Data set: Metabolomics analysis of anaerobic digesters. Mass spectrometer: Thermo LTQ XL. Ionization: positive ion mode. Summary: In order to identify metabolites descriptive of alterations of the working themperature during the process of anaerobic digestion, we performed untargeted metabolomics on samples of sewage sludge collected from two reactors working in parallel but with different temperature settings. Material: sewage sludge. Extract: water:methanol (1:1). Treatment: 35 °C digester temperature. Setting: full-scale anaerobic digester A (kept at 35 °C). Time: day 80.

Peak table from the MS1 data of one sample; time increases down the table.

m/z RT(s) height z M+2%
332.081 668 1.6e4 - -
494.083 669 1.5e5 - -
244.954 669 1.1e5 - -
464.624 669 2.2e4 - -
186.980 669 2.1e4 - -
451.647 669 2.1e4 - -
311.095 669 2.1e4 - -
222.005 670 3.9e4 - -
186.974 670 2.2e4 - -
186.978 670 1.7e4 - -
331.077 670 4.0e4 - -
330.061 670 2.7e4 - -
535.084 670 2.1e4 - -
444.128 670 1.8e4 - -
187.032 670 1.5e4 - -
146.018 671 2.2e5 - -
105.007 671 4.9e4 - -
204.967 671 3.3e4 - -
392.095 671 2.4e4 - -
180.894 671 1.7e4 - -
451.616 671 1.5e4 - -
263.083 671 1.3e4 - -
412.081 672 2.9e5 1 8
287.116 672 1.0e5 - -
595.197 672 4.1e4 - -
269.006 672 3.3e4 - -
391.102 672 2.8e4 - -
375.250 673 3.2e4 - -
330.059 673 2.5e4 - -
186.975 673 2.1e4 - -
104.981 673 1.6e4 - -
104.980 673 1.5e4 - -
508.990 674 2.2e4 - -
484.123 674 1.6e4 - -
99.360 674 1.1e4 - -
371.080 675 3.4e4 - -
658.091 675 3.1e4 - -
308.081 675 1.7e4 - -
105.001 675 1.7e4 - -
115.086 675 1.4e4 - -
590.993 675 1.1e4 - -
287.116 676 1.2e5 - -
597.172 676 3.9e4 - -
453.082 676 3.0e4 - -
121.974 676 2.0e4 - -
173.788 676 1.9e4 - -
524.623 676 2.7e4 - -
453.136 676 2.5e4 - -
286.121 676 2.0e4 - -
483.622 677 4.0e4 - -
491.608 677 2.1e4 - -
501.120 677 1.8e4 - -
565.624 677 1.7e4 - -
165.113 678 4.1e4 - -
74.096 678 3.8e4 - -
82.945 678 3.1e4 - -
413.085 678 2.4e4 - -
82.026 679 4.4e4 - -
128.953 679 4.1e4 - -
453.084 679 2.9e4 - -
495.086 679 2.5e4 - -
204.141 679 1.7e4 - -
187.008 679 1.3e4 - -
390.099 681 2.7e5 - -
615.183 681 4.6e4 - -
530.981 681 2.3e4 - -
187.005 681 1.9e4 - -
414.078 681 1.8e4 - -
420.280 681 1.4e4 - -
187.032 681 1.2e4 - -
325.069 682 2.7e4 - -
450.650 683 7.8e4 - -
464.126 683 3.7e4 - -
299.043 683 1.3e4 - -
166.106 683 2.9e4 - -
285.975 683 2.3e4 - -
484.621 684 1.5e4 - -
484.122 684 1.4e4 - -
498.253 684 1.3e4 - -
80.948 685 1.1e5 - -
463.626 685 4.5e4 - -
286.106 685 2.6e4 - -
105.110 686 5.1e4 - -
308.111 687 2.2e4 - -
268.102 687 2.1e4 - -
388.036 688 1.7e4 - -
471.610 689 1.7e4 - -
289.112 689 1.6e4 - -
82.026 690 5.4e4 - -
594.204 690 4.7e4 - -
308.103 690 4.6e4 - -
74.096 690 3.6e4 - -
288.117 690 2.1e4 - -
277.061 690 1.7e4 - -
391.284 690 1.1e4 - -
107.966 690 1.0e4 - -
73.707 690 9.0e3 - -
284.972 690 3.2e5 - -
309.099 690 3.0e5 - -
136.940 690 8.7e4 - -
382.949 690 1.7e4 - -
443.629 690 1.5e4 - -
611.173 690 1.4e4 - -
495.087 690 1.3e4 - -
59.060 690 1.2e4 - -
187.069 690 1.1e4 - -
610.179 691 1.6e4 - -
368.051 691 1.4e4 - -
408.960 691 9.2e3 - -
260.928 692 2.9e4 - -
105.023 692 2.7e4 - -
615.185 692 2.5e4 - -
311.095 692 2.0e4 - -
156.042 692 2.0e4 - -
106.996 692 1.6e4 - -
325.073 693 7.0e4 - -
308.090 693 3.8e4 - -
428.054 693 3.1e4 - -
308.106 693 2.6e4 - -
286.970 693 2.4e4 - -
66.149 693 1.4e4 - -
460.621 693 1.3e4 - -
262.981 694 1.1e5 - -
406.072 694 5.8e4 - -
180.987 694 4.8e4 - -
366.054 694 3.1e4 - -
65.012 694 1.8e4 - -
164.113 694 1.4e4 - -
326.067 695 7.3e4 - -
268.097 695 3.3e4 - -
144.927 695 1.4e4 - -
62.981 696 2.0e4 - -
164.947 696 1.0e4 - -
367.979 696 8.5e3 - -
122.964 697 3.5e4 - -
148.060 697 1.7e4 - -
299.044 697 1.4e4 - -
308.083 697 1.3e4 - -
271.002 697 1.1e4 - -
510.058 698 1.5e4 - -
104.998 698 1.3e4 - -
77.071 698 1.5e4 - -
216.063 698 1.1e4 - -
286.099 698 1.1e4 - -
180.987 699 4.5e4 - -
324.063 699 1.7e4 - -
122.964 700 7.0e4 - -
74.096 700 4.8e4 - -
162.950 700 1.9e4 - -
452.634 701 2.3e4 - -
222.152 701 1.8e4 - -
300.946 702 4.5e4 - -
96.921 702 3.7e4 - -
269.003 702 1.6e4 - -
60.063 703 1.7e4 - -
330.059 703 1.5e4 - -
308.934 703 1.2e4 - -
306.264 703 8.9e3 - -
594.207 704 2.7e4 - -
79.990 704 1.5e4 - -
286.105 705 3.7e4 - -
203.972 705 2.5e4 - -
331.076 705 1.7e4 - -
180.894 705 1.1e4 - -
288.117 706 2.6e4 - -
153.063 706 1.0e4 - -
74.096 707 5.1e4 - -
82.026 707 4.0e4 - -
347.032 707 9.4e3 - -
165.113 708 6.9e4 - -
128.953 708 1.7e4 - -
255.017 708 1.3e4 - -
107.966 708 8.4e3 - -
195.079 709 2.6e5 1 -
217.061 709 1.1e5 - -
325.072 709 6.7e4 - -
268.097 709 4.1e4 1 -
239.043 709 3.5e4 - -
233.035 709 3.0e4 - -
98.918 709 1.6e4 - -
286.097 709 1.2e4 - -
240.109 709 8.1e3 - -
212.106 710 3.3e4 - -
166.016 710 1.8e4 - -
435.250 710 1.6e4 - -
64.008 710 1.4e4 - -
246.951 710 1.1e4 - -
178.924 710 1.1e4 - -
76.503 711 1.0e4 - -
442.961 711 9.9e3 - -
136.940 712 2.9e5 - -
286.120 712 4.0e4 - -
138.938 712 3.0e4 - -
186.991 712 2.5e4 - -
255.018 712 1.9e4 - -
286.129 712 1.4e4 - -
392.095 712 1.2e4 - -
346.051 712 7.1e4 - -
180.987 712 6.6e4 - -
609.175 712 6.4e4 - -
165.109 712 4.3e4 - -
360.958 712 3.4e4 - -
310.099 712 2.9e4 - -
321.046 712 1.4e4 - -
173.078 712 1.1e4 - -
218.943 713 8.4e4 - -
80.947 713 4.8e4 - -
308.087 713 3.8e4 - -
324.060 713 1.3e4 - -
286.099 714 1.4e4 - -
370.294 714 9.4e3 - -
156.042 715 1.6e4 - -
77.071 715 1.5e4 - -
260.044 715 9.0e3 - -
286.124 717 1.8e4 - -
78.955 717 1.7e4 - -
114.091 717 1.7e4 - -
458.639 717 1.4e4 - -
201.026 717 1.2e4 - -
263.984 717 9.0e3 - -
391.284 717 8.8e3 - -
104.990 718 7.0e4 - -
331.080 718 1.9e4 - -
270.094 718 1.1e4 - -
192.141 719 8.6e4 - -
164.106 719 2.3e4 - -
285.975 720 1.4e4 - -
611.172 720 1.3e4 - -
64.023 720 1.1e4 - -
153.063 720 8.0e3 - -
268.098 720 3.7e4 1 -
330.060 720 1.5e4 - -
144.927 720 1.4e4 - -
131.162 720 1.1e4 - -
151.096 720 8.1e3 - -
82.026 721 2.3e4 - -
112.895 721 1.5e4 - -
306.263 721 1.0e4 - -
326.067 722 7.4e4 - -
81.987 722 6.4e4 - -
243.287 722 9.9e3 - -
217.104 722 9.7e3 - -
193.143 722 8.3e3 - -
375.250 723 1.4e4 - -
268.096 724 4.4e4 1 -
452.149 724 1.2e4 - -
433.004 724 9.1e3 - -
310.103 724 7.9e3 - -
165.109 725 4.6e4 - -
601.188 725 2.0e4 - -
62.981 725 1.4e4 - -
286.121 727 4.1e4 - -
82.026 727 2.6e4 - -
324.060 728 1.4e4 - -
265.111 728 1.3e4 - -
286.121 728 5.4e4 - -
286.107 728 5.1e4 - -
308.102 728 4.5e4 - -
286.106 728 4.4e4 - -
308.089 728 3.8e4 - -
120.967 728 2.5e4 - -
82.945 728 2.3e4 - -
146.093 728 1.1e4 - -
287.116 729 3.2e5 1 5
601.690 729 2.4e4 - -
593.702 729 1.9e4 - -
214.084 729 1.6e4 - -
362.025 729 1.1e4 - -
388.036 729 8.3e3 - -
593.201 730 2.3e5 - -
212.086 730 3.4e4 - -
286.254 730 1.0e4 - -
96.921 731 4.4e4 - -
268.103 731 3.8e4 - -
104.990 731 3.3e4 - -
101.071 731 2.2e4 - -
471.353 732 1.6e4 - -
78.955 732 1.4e4 - -
165.109 733 6.5e4 - -
286.098 733 2.0e4 - -
104.996 733 1.3e4 - -
451.150 734 4.3e4 2 -
114.091 734 1.7e4 - -
124.086 734 1.3e4 - -
311.094 734 9.9e3 - -
326.067 735 7.7e4 - -
122.964 735 2.9e4 - -
346.163 735 2.1e4 - -
277.061 735 1.8e4 - -
610.177 735 1.7e4 - -
345.166 735 1.4e4 - -
266.156 735 1.1e4 - -
325.073 735 1.0e5 - -
81.987 735 5.3e4 - -
458.635 735 4.1e4 1 -
308.102 735 3.8e4 - -
120.964 735 3.0e4 - -
286.127 735 1.7e4 - -
420.280 735 1.1e4 - -
100.112 735 7.9e3 - -
104.990 736 3.1e4 - -
220.941 736 1.6e4 - -
428.054 736 1.3e4 - -
106.971 736 1.1e4 - -
256.973 736 1.1e4 - -
165.109 737 5.1e4 - -
176.139 737 1.8e4 - -
308.079 737 1.1e4 - -
414.321 737 9.3e3 - -
459.137 738 2.1e4 - -
451.153 738 1.7e4 - -
311.094 738 1.6e4 - -
286.107 739 4.1e4 - -
345.170 739 3.1e4 - -
386.073 739 2.6e4 - -
82.944 739 9.5e3 - -
268.083 740 9.5e3 - -
151.096 741 1.1e4 - -
332.074 741 9.3e3 - -
260.043 742 1.0e4 - -
243.287 742 8.2e3 - -
344.166 743 3.3e5 - -
288.110 743 1.8e5 - -
697.522 743 2.5e4 - -
105.023 743 8.9e3 - -
82.026 743 1.8e4 - -
146.094 743 1.6e4 - -
327.070 743 1.1e4 - -
382.028 746 2.4e4 - -
523.301 746 1.6e4 - -
375.250 746 1.2e4 - -
80.947 747 2.3e4 - -
308.087 747 1.9e4 - -
611.171 747 1.5e4 - -
384.025 747 1.1e4 - -
74.096 748 7.7e4 - -
180.987 748 3.0e4 - -
308.104 748 2.2e4 - -
118.086 748 1.9e4 - -
207.158 748 1.0e4 - -
458.346 749 7.8e3 - -
165.109 750 8.9e4 - -
201.026 750 1.7e4 - -
286.254 750 8.8e3 - -
164.049 750 8.2e3 - -
325.072 751 1.1e5 - -
326.067 751 6.7e4 - -
82.026 751 2.4e4 - -
164.171 751 1.0e4 - -
164.106 752 3.0e4 - -
112.895 752 1.8e4 - -
286.125 752 1.7e4 - -
324.076 752 1.7e4 - -
324.061 752 1.3e4 - -
697.522 753 8.9e3 - -
449.216 754 3.4e4 - -
222.152 754 1.7e4 - -
151.096 754 1.4e4 - -
131.162 754 1.3e4 - -
200.023 755 3.3e5 - -
287.116 755 3.2e5 - -
435.250 755 1.8e4 - -
473.340 755 1.7e4 - -
391.284 755 1.2e4 - -
60.057 755 9.8e3 - -
268.097 756 5.0e4 1 -
286.108 756 4.9e4 - -
165.109 757 9.5e4 1 -
81.987 757 6.8e4 - -
80.993 757 1.6e4 - -
124.094 757 1.2e4 - -
170.128 758 3.1e4 - -
594.205 758 3.1e4 - -
610.178 758 1.3e4 - -
305.156 758 8.2e3 - -
286.106 758 3.8e4 - -
101.070 758 2.9e4 - -
326.067 759 7.0e4 - -
165.109 761 1.3e5 - -
59.061 762 2.1e4 - -
308.089 762 1.8e4 - -
114.892 762 7.5e3 - -
326.067 764 6.2e4 - -
459.137 764 1.5e4 - -
166.114 764 1.1e4 - -
193.142 764 9.4e3 - -
455.346 764 8.4e3 - -
325.072 765 8.6e4 - -
286.122 766 3.7e4 - -
324.060 766 1.5e4 - -
286.254 766 9.2e3 - -
266.157 766 8.3e3 - -
324.079 766 1.2e4 - -
243.287 766 1.1e4 - -
101.071 767 3.1e4 - -
217.104 767 8.7e3 - -
136.940 768 2.3e5 - -
61.047 768 1.4e4 - -
324.062 768 1.1e4 - -
60.045 768 9.0e3 - -
